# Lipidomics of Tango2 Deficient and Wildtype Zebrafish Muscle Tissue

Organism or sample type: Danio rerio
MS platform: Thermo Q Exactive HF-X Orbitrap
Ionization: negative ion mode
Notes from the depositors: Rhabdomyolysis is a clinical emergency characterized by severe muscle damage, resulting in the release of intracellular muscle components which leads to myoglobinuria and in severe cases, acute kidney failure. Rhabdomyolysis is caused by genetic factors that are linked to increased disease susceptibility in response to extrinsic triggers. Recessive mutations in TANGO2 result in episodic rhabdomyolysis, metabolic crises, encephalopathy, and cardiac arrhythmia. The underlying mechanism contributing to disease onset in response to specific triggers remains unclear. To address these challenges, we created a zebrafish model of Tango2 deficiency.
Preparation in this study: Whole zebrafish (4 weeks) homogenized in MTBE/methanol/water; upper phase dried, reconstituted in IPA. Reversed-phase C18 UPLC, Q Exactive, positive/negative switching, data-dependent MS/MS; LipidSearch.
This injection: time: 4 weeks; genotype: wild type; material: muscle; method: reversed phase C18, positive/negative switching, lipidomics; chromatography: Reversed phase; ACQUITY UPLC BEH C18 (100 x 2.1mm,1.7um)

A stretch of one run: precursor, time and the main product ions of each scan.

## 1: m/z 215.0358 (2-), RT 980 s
Product m/z | rel. int.
----- | -----
60.9456 | 99
116.9951 | 105
125.8723 | 999
128.9953 | 151
157.8627 | 330
159.0421 | 151
166.9919 | 374
182.8594 | 672
194.9872 | 522
195.0072 | 146

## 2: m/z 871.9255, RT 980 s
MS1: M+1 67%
Product m/z | rel. int.
----- | -----
60.9409 | 380
60.9439 | 423
63.0115 | 217
147.0798 | 288
301.7047 | 677
702.3779 | 506
871.9216 | 999

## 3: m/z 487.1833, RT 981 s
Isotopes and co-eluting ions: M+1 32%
Product m/z | rel. int.
----- | -----
73.0397 | 795
85.0395 | 96
173.0578 | 125
259.1068 | 999
313.1150 | 42
406.9288 | 47
441.2898 | 59
446.9913 | 58
487.1836 | 648

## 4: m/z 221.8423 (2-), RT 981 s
Product m/z | rel. int.
----- | -----
99.9250 | 12
118.8986 | 18
121.0284 | 19
162.8385 | 200
176.8366 | 52
203.8317 | 27
204.8827 | 16
218.9959 | 29
219.8450 | 13
221.8424 | 999

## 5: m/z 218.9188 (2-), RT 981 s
Product m/z | rel. int.
----- | -----
160.8416 | 999
170.9868 | 278
174.9894 | 752
175.0377 | 192
178.9921 | 334
190.9923 | 267
198.9817 | 453
199.0004 | 536
201.8353 | 224
217.0091 | 683

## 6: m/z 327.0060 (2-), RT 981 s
Product m/z | rel. int.
----- | -----
60.6761 | 39
199.8515 | 24
216.9870 | 73
217.0138 | 64
240.9895 | 26
278.9844 | 26
286.9922 | 130
301.6613 | 26
307.0020 | 240
327.0058 | 999

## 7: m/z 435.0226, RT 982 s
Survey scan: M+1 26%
Product m/z | rel. int.
----- | -----
60.9456 | 8
60.9487 | 9
307.0005 | 7
327.0068 | 21
347.0112 | 18
374.9860 | 8
395.0020 | 11
415.0200 | 28
435.0233 | 999

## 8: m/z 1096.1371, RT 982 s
Product m/z | rel. int.
----- | -----
219.0628 | 835
219.0876 | 500
289.0436 | 360
346.2988 | 315
503.5105 | 345
1032.9797 | 343
1096.1394 | 999

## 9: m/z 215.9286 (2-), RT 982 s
Product m/z | rel. int.
----- | -----
60.9447 | 42
61.9872 | 47
99.9243 | 26
125.8725 | 999
126.8808 | 102
157.8623 | 293
170.8708 | 35
172.9930 | 62
184.8884 | 31
219.0673 | 49

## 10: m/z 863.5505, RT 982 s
Product m/z | rel. int.
----- | -----
162.9892 | 242
192.0653 | 231
198.9584 | 226
213.0152 | 545
219.0700 | 999
225.8696 | 220
257.8044 | 243
297.8412 | 230
411.8899 | 225
456.4432 | 279

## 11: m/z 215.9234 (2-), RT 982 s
Product m/z | rel. int.
----- | -----
60.5899 | 44
82.4750 | 26
120.4356 | 26
125.8725 | 999
126.8806 | 85
157.8627 | 256
170.8708 | 52
172.9931 | 61
184.8576 | 26
219.0710 | 80

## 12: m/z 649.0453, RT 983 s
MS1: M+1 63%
Product m/z | rel. int.
----- | -----
60.9461 | 23
213.0147 | 33
301.7074 | 19
367.0193 | 22
387.0264 | 26
435.0232 | 175
521.0226 | 18
580.0440 | 21
629.0430 | 29
649.0462 | 999

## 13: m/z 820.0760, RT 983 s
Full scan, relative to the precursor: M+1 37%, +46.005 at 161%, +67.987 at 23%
Product m/z | rel. int.
----- | -----
60.9428 | 339
240.0453 | 107
306.7303 | 121
343.2701 | 121
820.0799 | 999

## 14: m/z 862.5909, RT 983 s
Product m/z | rel. int.
----- | -----
60.9520 | 838
103.9095 | 315
213.0149 | 659
666.8934 | 364
710.9661 | 999
811.4611 | 410

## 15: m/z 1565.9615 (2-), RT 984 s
Product m/z | rel. int.
----- | -----
122.3240 | 260
149.1411 | 257
167.0759 | 261
171.5743 | 285
218.9765 | 343
219.0021 | 999
313.5764 | 287
363.6635 | 340
409.2628 | 274
684.5251 | 290

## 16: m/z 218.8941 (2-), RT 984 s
Product m/z | rel. int.
----- | -----
132.9903 | 213
158.8929 | 328
160.8415 | 995
170.9875 | 492
174.9894 | 999
175.0373 | 200
178.9927 | 613
190.9925 | 239
198.9811 | 641
199.0008 | 697

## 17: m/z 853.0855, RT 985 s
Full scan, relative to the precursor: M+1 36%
Product m/z | rel. int.
----- | -----
60.9438 | 216
60.9470 | 165
169.9896 | 134
213.0158 | 178
333.9397 | 113
701.9340 | 211
853.0875 | 999

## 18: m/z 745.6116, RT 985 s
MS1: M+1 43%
Product m/z | rel. int.
----- | -----
60.9427 | 999
106.9688 | 358
282.2546 | 499
353.7204 | 369
389.0269 | 406
446.4240 | 455

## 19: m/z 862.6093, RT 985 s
Product m/z | rel. int.
----- | -----
60.9433 | 999
89.0214 | 542
213.0146 | 854
368.0269 | 430
377.3144 | 432
702.4601 | 591

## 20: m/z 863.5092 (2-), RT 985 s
Product m/z | rel. int.
----- | -----
60.8740 | 269
86.6116 | 102
91.8408 | 130
213.0135 | 149
215.2420 | 473
215.2689 | 999
261.9910 | 101
301.7082 | 181
593.8530 | 103
683.5847 | 106

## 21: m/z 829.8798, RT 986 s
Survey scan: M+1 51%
Product m/z | rel. int.
----- | -----
60.9391 | 192
60.9438 | 322
73.0396 | 181
199.0780 | 186
310.9664 | 150
702.2900 | 166
829.8734 | 999

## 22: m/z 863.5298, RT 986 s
Product m/z | rel. int.
----- | -----
60.9455 | 999
128.8978 | 378
213.0145 | 781
251.1210 | 320
577.4198 | 358
625.5864 | 411
702.5817 | 699
728.6713 | 390

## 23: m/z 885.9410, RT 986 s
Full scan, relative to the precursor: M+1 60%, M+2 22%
Product m/z | rel. int.
----- | -----
62.0485 | 222
89.0283 | 226
109.9584 | 226
301.7039 | 836
702.3395 | 373
702.4714 | 310
885.9349 | 999

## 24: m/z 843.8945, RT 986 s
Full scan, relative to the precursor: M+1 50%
Product m/z | rel. int.
----- | -----
60.9408 | 600
60.9439 | 426
60.9562 | 297
145.9592 | 265
214.8716 | 307
257.1006 | 286
702.4155 | 634
843.8861 | 999

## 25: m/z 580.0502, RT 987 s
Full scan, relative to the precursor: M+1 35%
Product m/z | rel. int.
----- | -----
215.7718 | 47
230.0390 | 7
314.8241 | 6
367.0366 | 92
491.0476 | 15
559.0351 | 19
560.0460 | 21
580.0504 | 999

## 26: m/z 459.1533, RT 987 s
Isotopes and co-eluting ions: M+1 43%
Product m/z | rel. int.
----- | -----
60.9431 | 29
60.9461 | 42
147.0886 | 20
245.0910 | 999
301.7043 | 46
418.9957 | 25
439.0122 | 30
459.1526 | 261

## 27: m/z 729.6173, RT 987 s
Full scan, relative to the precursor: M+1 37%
Product m/z | rel. int.
----- | -----
60.9448 | 999
137.1361 | 461
252.1754 | 503
502.2786 | 543
702.1727 | 608

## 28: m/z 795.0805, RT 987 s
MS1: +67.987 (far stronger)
Product m/z | rel. int.
----- | -----
192.9344 | 364
213.0139 | 368
243.9513 | 346
795.0776 | 999

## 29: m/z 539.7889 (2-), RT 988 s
Product m/z | rel. int.
----- | -----
60.8586 | 264
102.9477 | 274
118.9424 | 272
146.9381 | 704
174.8780 | 202
187.9414 | 320
190.9277 | 329
215.2909 | 438
215.3171 | 999
280.8696 | 320

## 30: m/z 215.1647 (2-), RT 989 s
Product m/z | rel. int.
----- | -----
125.8724 | 999
126.8801 | 91
128.9950 | 105
157.8626 | 299
159.0419 | 89
166.9922 | 265
182.8592 | 421
194.9873 | 452
195.0062 | 77
215.1649 | 81

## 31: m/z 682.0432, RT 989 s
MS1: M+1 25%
Product m/z | rel. int.
----- | -----
60.9438 | 75
60.9472 | 68
92.9946 | 64
143.0109 | 199
213.0143 | 402
239.0103 | 66
453.0336 | 999
650.0576 | 89
682.0424 | 470

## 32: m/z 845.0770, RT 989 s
Product m/z | rel. int.
----- | -----
60.9424 | 869
85.9937 | 359
301.7043 | 999
486.5905 | 367
601.9918 | 486
655.7424 | 380
845.0784 | 977

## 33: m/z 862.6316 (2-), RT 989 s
Product m/z | rel. int.
----- | -----
60.5943 | 297
60.5975 | 194
70.7797 | 202
81.0521 | 221
97.4258 | 206
191.8276 | 212
213.0152 | 441
218.9685 | 999
423.7834 | 209
633.1849 | 214

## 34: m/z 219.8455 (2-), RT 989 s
Product m/z | rel. int.
----- | -----
125.8722 | 7
129.8664 | 15
143.8978 | 7
159.8935 | 15
160.8417 | 150
184.8766 | 8
201.8349 | 22
201.8800 | 7
202.8866 | 13
219.8455 | 999

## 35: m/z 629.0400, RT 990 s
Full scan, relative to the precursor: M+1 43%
Product m/z | rel. int.
----- | -----
116.9007 | 17
172.0986 | 13
208.8006 | 12
481.0070 | 23
609.0333 | 34
629.0393 | 999

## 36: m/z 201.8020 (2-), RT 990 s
Product m/z | rel. int.
----- | -----
141.8678 | 16
159.8933 | 191
164.8357 | 999
166.8327 | 307
201.8019 | 825
219.8456 | 22

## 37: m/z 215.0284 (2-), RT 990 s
Product m/z | rel. int.
----- | -----
122.8933 | 69
125.8726 | 999
126.8799 | 81
128.9947 | 139
157.8626 | 229
159.0421 | 123
166.9925 | 265
182.8591 | 523
194.9871 | 482
195.0063 | 134

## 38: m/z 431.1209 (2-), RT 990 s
Product m/z | rel. int.
----- | -----
60.9445 | 96
173.0578 | 412
187.0963 | 52
199.0375 | 657
231.0095 | 54
231.0750 | 999
370.9880 | 54
390.9927 | 132
411.0068 | 203
431.1145 | 211

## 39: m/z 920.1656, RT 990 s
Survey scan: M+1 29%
Product m/z | rel. int.
----- | -----
67.9760 | 682
75.9409 | 746
91.1145 | 983
118.0446 | 812
255.0461 | 803
707.2817 | 999

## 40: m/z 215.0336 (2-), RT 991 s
Product m/z | rel. int.
----- | -----
116.9947 | 87
125.8725 | 999
128.9945 | 176
157.8619 | 250
159.0420 | 109
166.9925 | 354
182.8591 | 567
194.9875 | 463
195.0063 | 107
219.0987 | 210

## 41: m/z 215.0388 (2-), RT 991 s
Product m/z | rel. int.
----- | -----
116.9954 | 104
125.8724 | 999
128.9953 | 142
153.1276 | 104
157.8617 | 279
159.0423 | 127
166.9922 | 323
182.8591 | 545
194.9876 | 575
218.9779 | 177

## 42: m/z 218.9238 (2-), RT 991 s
Product m/z | rel. int.
----- | -----
60.8103 | 228
160.8415 | 999
170.9866 | 335
174.9895 | 719
178.9929 | 405
190.9922 | 237
198.9819 | 415
198.9999 | 543
215.5720 | 706
215.5983 | 292

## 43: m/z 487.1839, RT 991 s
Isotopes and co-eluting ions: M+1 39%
Product m/z | rel. int.
----- | -----
73.0397 | 814
85.0397 | 102
143.0302 | 47
173.0581 | 113
259.1069 | 999
259.1349 | 83
415.0655 | 48
446.9882 | 48
466.9999 | 45
487.1836 | 590

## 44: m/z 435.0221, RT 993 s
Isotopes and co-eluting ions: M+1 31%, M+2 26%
Product m/z | rel. int.
----- | -----
218.1046 | 23
327.0070 | 27
347.0131 | 27
354.9864 | 7
374.9882 | 5
395.0045 | 13
415.0205 | 28
435.0235 | 999

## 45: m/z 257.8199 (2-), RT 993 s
Product m/z | rel. int.
----- | -----
99.9247 | 15
203.8321 | 18
219.0729 | 29
219.8455 | 460
221.8425 | 999
257.8191 | 25

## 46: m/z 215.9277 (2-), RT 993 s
Product m/z | rel. int.
----- | -----
60.6212 | 36
61.9872 | 34
99.9249 | 33
125.8725 | 999
126.8805 | 100
127.8696 | 37
157.8624 | 268
172.9923 | 52
201.8676 | 32
218.1568 | 98

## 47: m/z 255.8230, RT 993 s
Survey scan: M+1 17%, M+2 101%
Product m/z | rel. int.
----- | -----
60.9453 | 13
112.9846 | 19
201.8345 | 16
217.8501 | 18
219.8455 | 999
255.8238 | 19

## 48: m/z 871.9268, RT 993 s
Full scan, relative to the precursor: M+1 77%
Product m/z | rel. int.
----- | -----
60.9419 | 999
66.8947 | 422
115.0131 | 375
269.2827 | 450
576.9999 | 460
702.4445 | 817
789.2164 | 504
871.9150 | 978

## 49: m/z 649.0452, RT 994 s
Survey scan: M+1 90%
Product m/z | rel. int.
----- | -----
60.9461 | 21
213.0147 | 30
347.0101 | 20
367.0179 | 20
387.0275 | 15
434.0255 | 16
435.0223 | 209
580.0501 | 25
629.0363 | 31
649.0458 | 999

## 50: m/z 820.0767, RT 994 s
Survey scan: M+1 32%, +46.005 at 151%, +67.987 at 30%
Product m/z | rel. int.
----- | -----
96.9905 | 99
199.2113 | 107
218.9033 | 312
218.9290 | 224
344.8693 | 107
468.2041 | 127
820.0796 | 999

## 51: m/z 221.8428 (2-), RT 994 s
Product m/z | rel. int.
----- | -----
99.9247 | 12
121.0285 | 23
154.9915 | 17
161.8936 | 13
162.8387 | 208
176.8366 | 45
203.8315 | 31
204.8825 | 19
219.8454 | 12
221.8425 | 999

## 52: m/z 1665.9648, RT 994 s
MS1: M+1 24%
Product m/z | rel. int.
----- | -----
185.9378 | 142
209.0092 | 163
217.3887 | 999
256.8676 | 164
301.6993 | 195
302.8644 | 189
335.3853 | 160
1031.1781 | 183
1146.1669 | 175
1240.8696 | 150

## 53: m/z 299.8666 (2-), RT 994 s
Product m/z | rel. int.
----- | -----
112.9847 | 293
217.3905 | 102
219.8461 | 213
221.8425 | 471
246.8695 | 124
248.8667 | 211
260.8857 | 137
261.8926 | 556
262.8820 | 331
263.8899 | 999

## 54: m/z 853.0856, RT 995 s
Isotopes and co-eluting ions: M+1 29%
Product m/z | rel. int.
----- | -----
60.9431 | 143
60.9463 | 209
141.0595 | 115
213.0157 | 200
334.9210 | 135
439.7469 | 141
485.4980 | 119
831.0010 | 119
853.0879 | 999

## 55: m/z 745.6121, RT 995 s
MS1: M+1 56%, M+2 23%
Product m/z | rel. int.
----- | -----
60.9462 | 831
78.0683 | 420
209.9422 | 365
281.2495 | 999
494.9130 | 387
702.0527 | 738

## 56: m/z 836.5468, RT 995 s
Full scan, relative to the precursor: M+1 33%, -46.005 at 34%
Product m/z | rel. int.
----- | -----
115.1110 | 81
152.9949 | 221
159.8725 | 84
215.2339 | 999
215.2600 | 209
218.2704 | 77
243.8930 | 85
283.2657 | 343
354.8465 | 78

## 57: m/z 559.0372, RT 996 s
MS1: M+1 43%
Product m/z | rel. int.
----- | -----
133.8669 | 16
182.0528 | 13
187.7810 | 16
272.0107 | 17
283.2352 | 13
471.0268 | 16
478.9907 | 16
539.0139 | 18
559.0358 | 999

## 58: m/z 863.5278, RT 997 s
Product m/z | rel. int.
----- | -----
213.0149 | 999
489.0073 | 616
849.8029 | 762

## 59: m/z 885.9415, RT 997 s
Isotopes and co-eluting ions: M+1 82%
Product m/z | rel. int.
----- | -----
75.8821 | 412
192.0981 | 386
196.8398 | 382
218.9856 | 999
219.0100 | 616
253.2239 | 406
885.9363 | 685

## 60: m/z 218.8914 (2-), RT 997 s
Product m/z | rel. int.
----- | -----
60.9442 | 270
132.9898 | 201
160.8416 | 999
170.9872 | 271
174.9894 | 721
178.9922 | 363
190.9930 | 280
198.9821 | 527
198.9970 | 446
201.8345 | 247
